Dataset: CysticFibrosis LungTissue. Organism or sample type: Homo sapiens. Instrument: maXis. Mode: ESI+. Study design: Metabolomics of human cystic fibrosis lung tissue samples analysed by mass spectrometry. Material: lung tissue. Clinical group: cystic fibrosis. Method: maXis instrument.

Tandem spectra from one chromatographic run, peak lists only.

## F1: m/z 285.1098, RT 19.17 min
137.036 (rel. 130)
159.049 (rel. 196)
168.052 (rel. 111)
181.065 (rel. 166)
203.074 (rel. 205)
225.089 (rel. 106)
234.097 (rel. 136)
244.943 (rel. 156)
247.099 (rel. 202)
250.919 (rel. 106)
256.100 (rel. 106)
260.913 (rel. 131)
269.919 (rel. 182)
285.111 (rel. 999)

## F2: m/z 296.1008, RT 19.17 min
112.905 (rel. 81)
214.916 (rel. 230)
215.944 (rel. 109)
230.914 (rel. 85)
251.080 (rel. 92)
260.911 (rel. 109)
267.909 (rel. 99)
269.930 (rel. 86)
271.088 (rel. 92)
273.915 (rel. 86)
278.084 (rel. 93)
278.251 (rel. 88)
279.934 (rel. 81)
296.101 (rel. 999)

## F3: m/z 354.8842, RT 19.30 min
150.065 (rel. 81)
151.075 (rel. 355)
158.072 (rel. 73)
174.067 (rel. 181)
189.092 (rel. 220)
190.088 (rel. 76)
191.091 (rel. 104)
206.119 (rel. 999)
212.917 (rel. 77)
258.927 (rel. 119)
281.125 (rel. 85)
296.138 (rel. 70)
327.163 (rel. 165)
329.239 (rel. 82)

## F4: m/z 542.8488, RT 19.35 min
110.070 (rel. 241)
129.107 (rel. 288)
314.852 (rel. 684)
332.867 (rel. 275)
374.825 (rel. 332)
392.834 (rel. 921)
393.829 (rel. 390)
394.832 (rel. 298)
410.848 (rel. 820)
428.856 (rel. 999)
430.853 (rel. 310)
446.861 (rel. 599)
480.489 (rel. 192)
498.496 (rel. 206)

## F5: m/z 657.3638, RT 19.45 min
274.111 (rel. 39)
346.670 (rel. 34)
460.786 (rel. 45)
462.923 (rel. 41)
524.761 (rel. 40)
538.770 (rel. 37)
553.788 (rel. 43)
568.727 (rel. 34)
581.979 (rel. 37)
583.721 (rel. 34)
600.707 (rel. 38)
636.070 (rel. 39)
637.264 (rel. 36)
657.366 (rel. 999)

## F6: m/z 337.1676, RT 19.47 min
233.069 (rel. 309)
258.900 (rel. 831)
267.955 (rel. 256)
276.909 (rel. 729)
290.899 (rel. 309)
294.921 (rel. 890)
295.919 (rel. 309)
296.922 (rel. 291)
299.928 (rel. 505)
308.898 (rel. 277)
314.932 (rel. 284)
317.931 (rel. 309)
330.930 (rel. 277)
337.170 (rel. 999)

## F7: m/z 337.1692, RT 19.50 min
189.046 (rel. 321)
233.072 (rel. 200)
258.893 (rel. 273)
272.890 (rel. 358)
276.907 (rel. 644)
277.094 (rel. 237)
277.901 (rel. 242)
290.896 (rel. 350)
294.917 (rel. 999)
295.910 (rel. 326)
299.911 (rel. 400)
310.888 (rel. 266)
312.930 (rel. 229)
337.171 (rel. 944)

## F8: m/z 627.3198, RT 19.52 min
110.068 (rel. 22)
473.513 (rel. 20)
500.038 (rel. 20)
507.701 (rel. 20)
512.735 (rel. 20)
532.953 (rel. 20)
553.960 (rel. 22)
568.748 (rel. 24)
569.316 (rel. 97)
570.330 (rel. 44)
571.334 (rel. 36)
572.240 (rel. 20)
596.882 (rel. 20)
627.316 (rel. 999)

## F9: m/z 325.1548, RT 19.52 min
120.086 (rel. 73)
159.041 (rel. 79)
209.892 (rel. 74)
222.922 (rel. 75)
270.879 (rel. 118)
271.137 (rel. 77)
271.235 (rel. 78)
276.917 (rel. 88)
285.266 (rel. 77)
290.909 (rel. 118)
291.908 (rel. 82)
302.377 (rel. 74)
322.667 (rel. 83)
325.153 (rel. 999)

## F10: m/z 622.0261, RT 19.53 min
103.058 (rel. 335)
212.117 (rel. 319)
332.297 (rel. 340)
354.850 (rel. 335)
359.890 (rel. 324)
377.447 (rel. 324)
446.864 (rel. 335)
468.766 (rel. 324)
468.827 (rel. 330)
481.733 (rel. 335)
503.106 (rel. 335)
571.494 (rel. 324)
576.777 (rel. 335)
622.029 (rel. 999)

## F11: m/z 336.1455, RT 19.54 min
258.899 (rel. 179)
276.908 (rel. 381)
278.913 (rel. 177)
288.888 (rel. 147)
290.896 (rel. 137)
294.914 (rel. 564)
295.924 (rel. 204)
296.921 (rel. 155)
299.922 (rel. 339)
306.899 (rel. 181)
312.923 (rel. 124)
317.939 (rel. 155)
333.137 (rel. 145)
336.146 (rel. 999)

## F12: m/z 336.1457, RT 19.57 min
233.069 (rel. 107)
258.895 (rel. 296)
263.875 (rel. 122)
272.891 (rel. 190)
276.909 (rel. 529)
277.098 (rel. 115)
278.910 (rel. 110)
290.899 (rel. 202)
294.916 (rel. 486)
296.915 (rel. 116)
299.923 (rel. 208)
312.928 (rel. 126)
317.933 (rel. 141)
336.144 (rel. 999)

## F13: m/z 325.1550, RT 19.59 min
166.090 (rel. 17)
213.956 (rel. 18)
218.096 (rel. 17)
233.895 (rel. 17)
263.883 (rel. 17)
266.873 (rel. 20)
272.892 (rel. 19)
274.866 (rel. 19)
296.926 (rel. 18)
299.914 (rel. 27)
322.147 (rel. 26)
323.067 (rel. 17)
323.149 (rel. 23)
325.156 (rel. 999)

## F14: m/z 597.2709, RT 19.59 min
321.725 (rel. 27)
336.161 (rel. 27)
456.912 (rel. 31)
469.698 (rel. 27)
479.725 (rel. 31)
488.728 (rel. 32)
492.772 (rel. 41)
522.764 (rel. 27)
539.263 (rel. 294)
540.266 (rel. 70)
541.261 (rel. 36)
594.824 (rel. 69)
595.319 (rel. 22)
597.272 (rel. 999)

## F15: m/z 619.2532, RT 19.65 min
376.213 (rel. 45)
393.824 (rel. 43)
428.855 (rel. 74)
445.224 (rel. 49)
532.536 (rel. 46)
539.985 (rel. 70)
541.631 (rel. 45)
556.580 (rel. 46)
561.243 (rel. 65)
562.268 (rel. 72)
575.267 (rel. 45)
587.300 (rel. 42)
594.045 (rel. 49)
619.251 (rel. 999)

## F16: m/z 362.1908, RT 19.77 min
152.001 (rel. 80)
251.918 (rel. 84)
257.126 (rel. 84)
292.859 (rel. 118)
299.893 (rel. 96)
300.887 (rel. 106)
318.877 (rel. 94)
326.101 (rel. 92)
329.873 (rel. 90)
332.076 (rel. 82)
343.873 (rel. 121)
348.405 (rel. 96)
360.173 (rel. 87)
362.190 (rel. 999)

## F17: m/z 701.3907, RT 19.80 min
129.102 (rel. 44)
410.854 (rel. 33)
433.842 (rel. 50)
491.949 (rel. 51)
501.689 (rel. 91)
518.757 (rel. 54)
544.790 (rel. 58)
563.209 (rel. 54)
598.165 (rel. 53)
644.000 (rel. 61)
652.170 (rel. 54)
670.724 (rel. 50)
698.705 (rel. 57)
701.388 (rel. 999)

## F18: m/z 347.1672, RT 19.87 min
164.003 (rel. 54)
185.916 (rel. 62)
220.864 (rel. 55)
224.901 (rel. 83)
227.100 (rel. 58)
259.919 (rel. 57)
260.917 (rel. 93)
276.919 (rel. 58)
278.015 (rel. 57)
284.879 (rel. 69)
294.874 (rel. 71)
327.218 (rel. 61)
345.165 (rel. 61)
347.169 (rel. 999)

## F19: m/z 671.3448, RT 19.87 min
204.126 (rel. 79)
462.209 (rel. 77)
486.067 (rel. 77)
568.095 (rel. 61)
620.003 (rel. 80)
663.610 (rel. 61)
667.786 (rel. 47)
671.347 (rel. 999)

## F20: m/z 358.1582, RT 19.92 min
212.928 (rel. 78)
278.997 (rel. 93)
290.097 (rel. 78)
290.890 (rel. 71)
296.916 (rel. 78)
299.905 (rel. 99)
304.893 (rel. 74)
311.878 (rel. 88)
323.903 (rel. 78)
325.889 (rel. 81)
329.968 (rel. 71)
355.654 (rel. 164)
356.157 (rel. 99)
358.160 (rel. 999)

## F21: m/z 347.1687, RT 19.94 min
137.054 (rel. 22)
213.922 (rel. 20)
245.887 (rel. 20)
264.900 (rel. 20)
281.903 (rel. 21)
297.904 (rel. 20)
299.913 (rel. 41)
303.834 (rel. 20)
306.898 (rel. 20)
311.876 (rel. 26)
316.236 (rel. 21)
322.931 (rel. 23)
344.664 (rel. 22)
347.168 (rel. 999)

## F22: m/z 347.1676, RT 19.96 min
148.996 (rel. 28)
186.923 (rel. 51)
235.897 (rel. 41)
238.873 (rel. 34)
254.867 (rel. 42)
270.870 (rel. 37)
279.891 (rel. 39)
300.899 (rel. 56)
308.902 (rel. 49)
310.902 (rel. 28)
320.888 (rel. 52)
344.653 (rel. 32)
345.153 (rel. 41)
347.168 (rel. 999)

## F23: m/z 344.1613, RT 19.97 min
173.006 (rel. 184)
177.033 (rel. 196)
246.876 (rel. 181)
255.887 (rel. 184)
261.897 (rel. 199)
263.888 (rel. 187)
277.240 (rel. 184)
281.904 (rel. 199)
299.904 (rel. 187)
306.717 (rel. 196)
317.053 (rel. 178)
318.176 (rel. 190)
330.875 (rel. 193)
344.157 (rel. 999)

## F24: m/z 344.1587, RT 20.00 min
108.033 (rel. 206)
224.904 (rel. 231)
232.968 (rel. 220)
252.888 (rel. 213)
268.867 (rel. 238)
276.909 (rel. 224)
282.876 (rel. 238)
294.137 (rel. 234)
298.927 (rel. 213)
310.881 (rel. 245)
323.300 (rel. 224)
326.888 (rel. 296)
342.077 (rel. 249)
344.162 (rel. 999)

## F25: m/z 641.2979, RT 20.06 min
350.863 (rel. 18)
374.812 (rel. 22)
407.028 (rel. 17)
410.835 (rel. 18)
437.365 (rel. 17)
454.226 (rel. 17)
464.816 (rel. 17)
464.871 (rel. 29)
525.303 (rel. 20)
534.447 (rel. 19)
553.756 (rel. 17)
583.292 (rel. 172)
584.287 (rel. 57)
641.299 (rel. 999)

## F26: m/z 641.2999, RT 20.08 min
332.870 (rel. 23)
392.827 (rel. 22)
410.847 (rel. 26)
418.433 (rel. 20)
428.855 (rel. 37)
433.209 (rel. 19)
450.817 (rel. 20)
525.284 (rel. 21)
551.246 (rel. 22)
564.511 (rel. 18)
583.291 (rel. 183)
584.299 (rel. 122)
585.303 (rel. 22)
641.299 (rel. 999)

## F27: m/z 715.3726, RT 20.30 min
110.066 (rel. 50)
129.102 (rel. 50)
175.071 (rel. 50)
243.142 (rel. 79)
261.101 (rel. 50)
441.237 (rel. 50)
446.901 (rel. 50)
490.845 (rel. 54)
519.438 (rel. 61)
559.215 (rel. 61)
609.418 (rel. 55)
657.349 (rel. 67)
712.877 (rel. 82)
715.373 (rel. 999)

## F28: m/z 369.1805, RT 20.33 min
243.867 (rel. 37)
275.936 (rel. 38)
277.907 (rel. 57)
291.886 (rel. 46)
320.894 (rel. 38)
330.909 (rel. 48)
336.217 (rel. 38)
336.878 (rel. 59)
346.861 (rel. 60)
348.414 (rel. 39)
351.258 (rel. 42)
354.884 (rel. 94)
366.183 (rel. 55)
369.182 (rel. 999)

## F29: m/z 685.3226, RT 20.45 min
173.129 (rel. 331)
201.119 (rel. 256)
231.154 (rel. 96)
496.821 (rel. 86)
533.045 (rel. 100)
554.260 (rel. 86)
570.521 (rel. 82)
611.690 (rel. 86)
627.326 (rel. 81)
628.315 (rel. 92)
658.680 (rel. 81)
683.341 (rel. 87)
683.469 (rel. 95)
685.322 (rel. 999)

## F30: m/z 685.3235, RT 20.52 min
110.070 (rel. 110)
120.081 (rel. 138)
129.103 (rel. 77)
173.131 (rel. 84)
201.128 (rel. 68)
251.118 (rel. 73)
258.145 (rel. 70)
396.258 (rel. 68)
425.682 (rel. 55)
490.307 (rel. 59)
520.291 (rel. 62)
627.320 (rel. 126)
628.323 (rel. 63)
685.323 (rel. 999)
